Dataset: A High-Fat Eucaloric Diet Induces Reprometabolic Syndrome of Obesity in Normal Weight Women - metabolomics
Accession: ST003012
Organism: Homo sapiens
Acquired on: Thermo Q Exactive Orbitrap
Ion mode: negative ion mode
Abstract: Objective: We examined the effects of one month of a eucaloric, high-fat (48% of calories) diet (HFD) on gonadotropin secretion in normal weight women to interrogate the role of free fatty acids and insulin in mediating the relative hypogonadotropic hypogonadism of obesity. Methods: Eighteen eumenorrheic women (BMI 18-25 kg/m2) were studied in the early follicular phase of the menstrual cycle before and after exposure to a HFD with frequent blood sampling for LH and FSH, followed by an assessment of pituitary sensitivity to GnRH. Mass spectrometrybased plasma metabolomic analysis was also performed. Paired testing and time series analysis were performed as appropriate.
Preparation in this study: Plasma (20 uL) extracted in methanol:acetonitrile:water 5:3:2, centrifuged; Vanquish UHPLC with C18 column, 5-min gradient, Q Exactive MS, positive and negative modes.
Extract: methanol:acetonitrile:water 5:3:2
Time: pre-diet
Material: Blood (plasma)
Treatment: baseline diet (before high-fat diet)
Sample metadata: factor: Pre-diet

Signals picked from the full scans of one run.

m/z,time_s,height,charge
273.883,84,1.8e4,-
157.954,84,1.4e4,-
196.936,84,1.3e4,-
156.954,85,1.7e5,-
194.939,85,1.4e5,-
156.920,85,1.1e5,-
254.961,85,9.4e4,-
178.902,85,9.3e4,-
200.944,85,7.1e4,-
138.909,85,6.7e4,-
152.938,85,6.0e4,-
116.961,85,3.5e4,-
234.932,85,3.4e4,-
184.967,85,3.0e4,-
174.920,85,2.4e4,-
136.969,85,2.0e4,-
314.928,85,1.9e4,-
200.910,85,1.7e4,-
196.869,85,1.6e4,-
195.939,85,1.6e4,-
157.920,85,1.5e4,-
216.888,85,1.4e4,-
182.923,85,1.4e4,-
236.912,85,1.3e4,-
311.014,85,1.3e4,-
162.959,85,2.4e5,-
100.984,85,1.6e5,-
188.939,85,1.1e5,-
178.962,85,5.8e4,-
222.927,85,5.0e4,-
244.875,85,4.5e4,-
166.956,85,4.4e4,-
122.966,85,4.1e4,-
180.926,85,4.0e4,-
182.988,85,3.7e4,-
300.912,85,2.0e4,-
272.922,85,1.9e4,-
206.950,85,1.8e4,-
164.956,85,1.7e4,-
246.898,85,1.6e4,-
118.950,85,1.6e4,-
284.867,85,1.3e4,-
184.949,86,2.4e5,-
228.932,86,1.3e5,-
240.945,86,1.1e5,-
198.965,86,8.3e4,-
270.943,86,4.8e4,-
168.972,86,4.8e4,-
294.904,86,4.5e4,-
150.961,86,4.3e4,-
262.928,86,4.1e4,-
224.942,86,3.1e4,-
268.925,86,2.6e4,-
276.943,86,2.3e4,-
164.977,86,2.3e4,-
334.897,86,2.1e4,-
202.960,86,1.8e4,-
185.949,86,1.5e4,-
400.870,86,1.4e4,-
222.936,86,1.3e4,-
190.954,86,3.4e5,-
256.927,86,1.1e5,-
204.970,86,1.0e5,-
206.897,86,9.3e4,-
296.920,86,4.9e4,-
144.974,86,4.5e4,-
163.967,86,4.4e4,-
208.921,86,3.7e4,-
220.913,86,3.4e4,-
308.933,86,2.5e4,-
344.931,86,2.2e4,-
310.936,86,2.2e4,-
230.948,86,1.9e4,-
238.958,86,1.3e4,-
152.977,87,2.9e5,-
286.938,87,2.5e5,-
258.943,87,1.9e5,-
230.955,87,9.0e4,-
324.915,87,8.9e4,-
232.925,87,7.9e4,-
392.902,87,5.1e4,-
252.938,87,4.3e4,-
274.886,87,3.9e4,-
338.930,87,3.2e4,-
104.952,87,3.0e4,-
330.915,87,2.9e4,-
322.949,87,2.4e4,-
406.918,87,2.4e4,-
432.895,87,1.7e4,-
354.925,87,2.0e5,-
288.953,87,1.7e5,-
326.930,87,1.4e5,-
244.971,87,1.0e5,-
340.946,87,8.9e4,-
272.958,87,8.5e4,-
394.918,87,7.4e4,-
356.941,87,6.6e4,-
460.890,87,3.9e4,-
198.931,87,3.7e4,-
246.891,87,3.0e4,-
80.000,87,2.7e4,-
342.873,87,1.7e4,-
422.913,87,7.7e4,-
462.906,87,4.6e4,-
424.929,87,2.3e4,-
542.893,87,2.0e4,-
298.943,87,1.6e4,-
232.965,88,3.2e5,-
302.969,88,2.8e5,1
234.981,88,2.7e5,-
300.953,88,2.4e5,-
368.941,88,2.3e5,1
220.965,88,1.9e5,-
128.979,88,1.1e5,-
370.957,88,1.1e5,-
102.955,88,9.0e4,-
218.963,88,8.3e4,-
184.915,88,7.4e4,-
408.933,88,7.0e4,-
229.019,88,6.7e4,-
116.971,88,6.0e4,-
476.921,88,5.7e4,-
490.900,88,4.7e4,-
438.944,88,4.4e4,-
528.877,88,3.5e4,-
312.959,88,3.3e4,-
288.901,88,3.0e4,-
177.982,88,2.9e4,-
129.975,88,2.9e4,-
558.889,88,2.5e4,-
474.905,88,2.5e4,-
530.893,88,2.5e4,-
158.006,88,2.3e4,-
280.969,88,2.2e4,-
394.962,88,2.1e4,-
118.968,88,2.0e4,-
178.980,88,1.9e4,-
104.017,88,1.9e4,-
334.941,88,1.8e4,-
316.985,88,3.5e5,1
248.997,88,3.1e5,-
180.972,88,2.8e5,-
248.961,88,2.4e5,-
382.957,88,2.3e5,-
330.964,88,2.2e5,1
398.988,88,1.7e5,-
412.967,88,1.6e5,-
314.969,88,1.6e5,-
384.972,88,1.4e5,-
246.981,88,1.4e5,-
436.928,88,1.3e5,-
450.944,88,1.3e5,-
316.948,88,1.0e5,-
504.916,88,1.0e5,-
518.931,88,1.0e5,-
398.951,88,9.5e4,-
258.987,88,9.2e4,-
142.995,88,8.8e4,-
466.975,88,7.0e4,-
480.955,88,6.6e4,-
452.960,88,5.8e4,-
354.962,88,5.5e4,-
586.919,88,5.4e4,-
422.949,88,5.2e4,-
572.903,88,4.8e4,-
126.994,88,4.4e4,-
326.975,88,4.0e4,-
158.990,88,3.8e4,-
490.936,88,3.8e4,-
466.939,88,3.8e4,-
384.936,88,3.5e4,-
544.909,88,3.3e4,-
640.891,88,3.2e4,-
548.942,88,3.1e4,-
558.924,88,3.0e4,-
266.953,88,3.0e4,-
654.907,88,3.0e4,-
504.952,88,3.0e4,-
610.880,88,2.8e4,-
436.965,88,2.6e4,-
626.912,88,2.3e4,-
143.990,88,2.3e4,-
154.995,88,2.2e4,-
616.930,88,2.2e4,-
356.889,88,2.1e4,-
286.974,88,2.1e4,-
624.896,88,1.7e4,-
93.990,88,1.7e4,-
612.895,88,1.7e4,-
534.926,88,1.6e4,-
131.035,88,1.5e4,-
209.068,88,1.4e4,-
145.051,89,2.8e4,-
176.046,89,1.7e4,-
83.026,89,1.6e4,-
736.910,89,2.1e4,-
332.996,89,1.6e4,-
532.947,89,1.2e5,-
562.958,89,5.4e4,-
90.008,89,3.7e4,-
